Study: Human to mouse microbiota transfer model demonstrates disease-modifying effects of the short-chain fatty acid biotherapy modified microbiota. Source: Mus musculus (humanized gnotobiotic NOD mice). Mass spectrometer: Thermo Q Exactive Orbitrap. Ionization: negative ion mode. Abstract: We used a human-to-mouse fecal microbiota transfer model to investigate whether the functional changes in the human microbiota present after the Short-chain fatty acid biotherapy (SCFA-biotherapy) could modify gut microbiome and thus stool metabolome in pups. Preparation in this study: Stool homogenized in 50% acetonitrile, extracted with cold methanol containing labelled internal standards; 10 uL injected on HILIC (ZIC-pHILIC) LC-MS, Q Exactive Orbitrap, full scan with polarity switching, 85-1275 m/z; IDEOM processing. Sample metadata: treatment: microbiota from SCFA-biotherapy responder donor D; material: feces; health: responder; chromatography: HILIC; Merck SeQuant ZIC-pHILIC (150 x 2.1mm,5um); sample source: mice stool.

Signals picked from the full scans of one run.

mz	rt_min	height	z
579.134	7.88	1.4e6	-
188.035	7.88	1.1e6	-
609.263	7.88	1.0e6	-
234.088	7.88	8.8e5	-
111.045	7.88	6.3e5	-
417.081	7.88	5.3e5	-
245.058	7.89	1.4e6	-
151.007	7.89	1.0e6	-
189.056	7.89	8.0e5	-
283.264	7.89	7.5e5	-
218.012	7.89	6.2e5	-
204.078	7.89	5.7e5	-
298.129	7.89	5.3e5	-
271.130	7.89	4.3e5	-
193.060	7.89	4.1e5	-
188.093	7.91	2.6e6	-
139.003	7.91	1.4e6	-
240.060	7.91	1.0e6	-
106.042	7.91	7.2e5	-
403.149	7.91	5.3e5	-
187.038	7.92	1.6e6	-
253.108	7.92	1.5e6	-
203.035	7.92	9.4e5	-
329.183	7.92	7.9e5	-
415.182	7.92	7.7e5	-
555.141	7.92	7.1e5	-
325.140	7.92	7.0e5	-
464.167	7.92	5.7e5	-
513.328	7.92	4.9e5	-
242.077	7.92	4.6e5	-
165.041	7.94	3.1e6	-
349.152	7.94	1.8e6	-
267.146	7.94	1.0e6	-
280.094	7.94	6.8e5	-
165.020	7.94	6.1e5	-
277.217	7.94	6.0e5	-
296.077	7.94	5.2e5	-
398.144	7.94	5.1e5	-
287.125	7.94	4.9e5	-
314.172	7.94	4.4e5	-
380.181	7.94	4.0e5	-
165.075	7.95	1.9e6	-
207.077	7.95	7.5e5	-
384.075	7.95	6.3e5	-
349.022	7.95	6.2e5	-
352.151	7.95	5.5e5	-
202.595	7.95	4.8e5	-
179.043	7.95	4.5e5	-
344.182	7.95	4.3e5	-
554.139	7.97	3.0e6	-
123.902	7.97	1.2e6	-
262.086	7.97	1.1e6	-
153.030	7.97	1.0e6	-
397.171	7.97	9.5e5	-
227.201	7.97	8.3e5	-
358.197	7.97	8.1e5	-
256.094	7.97	8.0e5	-
229.035	7.97	7.4e5	-
274.141	7.97	6.7e5	-
382.113	7.97	5.9e5	-
109.041	7.97	5.6e5	-
263.022	7.97	5.0e5	-
225.059	7.97	4.8e5	-
248.057	7.97	4.6e5	-
284.161	7.97	4.4e5	-
163.040	7.98	1.6e6	-
201.023	7.98	8.4e5	-
328.103	7.98	8.2e5	-
157.051	7.98	8.1e5	-
125.900	7.98	7.9e5	-
376.103	7.98	5.8e5	-
239.092	7.98	5.7e5	-
158.059	7.98	5.1e5	-
251.103	8.00	1.9e6	-
316.082	8.00	1.6e6	-
166.045	8.00	6.8e5	-
179.082	8.00	5.7e5	-
353.134	8.00	4.9e5	-
121.070	8.00	4.5e5	-
169.098	8.00	4.3e5	-
298.571	8.01	1.7e6	-
193.098	8.01	1.5e6	-
318.167	8.01	9.7e5	-
269.114	8.01	7.8e5	-
247.071	8.01	4.9e5	-
350.123	8.01	4.1e5	-
265.071	8.01	4.0e5	-
333.097	8.03	1.6e6	-
221.012	8.03	1.0e6	-
361.129	8.03	1.0e6	-
326.088	8.03	6.9e5	-
609.766	8.03	6.6e5	-
347.145	8.03	6.3e5	-
154.981	8.03	6.1e5	-
333.028	8.03	5.9e5	-
281.113	8.03	5.8e5	-
261.098	8.03	5.7e5	-
415.182	8.03	5.0e5	-
227.092	8.03	5.0e5	-
283.081	8.03	4.7e5	-
117.019	8.03	4.7e5	-
241.119	8.03	3.4e5	-
272.076	8.04	2.9e6	-
144.045	8.04	2.7e6	-
299.071	8.04	2.1e6	-
169.017	8.04	2.0e6	-
190.079	8.04	1.6e6	-
595.129	8.04	8.7e5	-
225.161	8.04	7.6e5	-
336.108	8.04	6.5e5	-
351.181	8.04	4.7e5	-
172.040	8.04	4.7e5	-
191.082	8.04	4.5e5	-
331.101	8.04	3.7e5	-
318.150	8.04	3.6e5	-
238.035	8.06	2.2e6	-
190.069	8.06	1.9e6	-
257.114	8.06	5.6e5	-
231.077	8.06	4.8e5	-
116.072	8.06	3.9e5	-
359.145	8.07	1.2e6	-
131.037	8.07	8.4e5	-
266.089	8.07	7.5e5	-
421.184	8.07	6.3e5	-
282.029	8.07	6.2e5	-
211.081	8.07	6.1e5	-
637.306	8.07	5.5e5	-
116.050	8.07	4.6e5	-
211.008	8.07	4.0e5	-
174.041	8.07	3.9e5	-
157.014	8.07	3.8e5	-
255.088	8.09	2.6e6	-
364.163	8.09	1.4e6	-
223.072	8.09	6.5e5	-
121.029	8.09	4.6e5	-
301.036	8.09	4.4e5	-
94.030	8.09	4.3e5	-
187.080	8.09	4.3e5	-
239.067	8.09	3.4e5	-
328.086	8.10	3.3e6	-
613.388	8.10	3.0e6	1
212.033	8.10	2.8e6	-
274.093	8.10	5.3e5	-
373.112	8.10	4.6e5	-
177.040	8.10	3.8e5	-
403.124	8.10	3.5e5	-
311.077	8.12	1.9e6	-
297.061	8.12	1.6e6	2
179.069	8.12	9.6e5	-
207.039	8.12	8.9e5	-
381.192	8.12	8.4e5	-
311.104	8.12	7.0e5	-
267.098	8.12	5.3e5	-
240.050	8.12	4.2e5	-
175.025	8.13	2.9e6	-
206.013	8.13	2.7e6	-
190.037	8.13	1.7e6	-
288.156	8.13	1.6e6	-
675.388	8.13	1.1e6	1
152.986	8.13	9.2e5	-
247.028	8.13	7.9e5	-
337.140	8.13	5.7e5	-
195.077	8.13	5.5e5	-
599.150	8.13	4.9e5	-
528.230	8.13	4.8e5	-
205.035	8.13	4.7e5	-
118.981	8.13	4.0e5	-
421.160	8.13	3.9e5	-
275.091	8.13	3.9e5	-
259.130	8.13	3.6e5	-
265.092	8.15	1.7e6	-
301.092	8.15	1.0e6	-
245.012	8.15	9.4e5	-
167.046	8.15	7.4e5	-
237.124	8.15	7.0e5	-
282.252	8.15	6.6e5	-
300.072	8.15	5.9e5	-
280.236	8.16	1.1e6	-
258.062	8.16	6.8e5	-
162.056	8.18	1.3e6	-
211.097	8.18	5.9e5	-
412.183	8.18	4.3e5	-
292.130	8.18	4.2e5	-
246.044	8.18	3.4e5	-
114.068	8.20	3.0e6	-
168.030	8.20	6.3e5	-
171.066	8.20	5.9e5	-
339.072	8.20	4.5e5	-
135.056	8.20	3.8e5	-
311.124	8.21	3.0e6	1
232.047	8.21	7.9e5	-
260.077	8.21	5.9e5	-
209.082	8.21	5.3e5	-
166.053	8.21	4.6e5	-
185.082	8.21	4.2e5	-
341.147	8.23	2.7e6	-
267.018	8.23	5.4e5	-
115.040	8.24	1.9e6	-
152.072	8.24	6.8e5	-
234.077	8.24	5.5e5	-
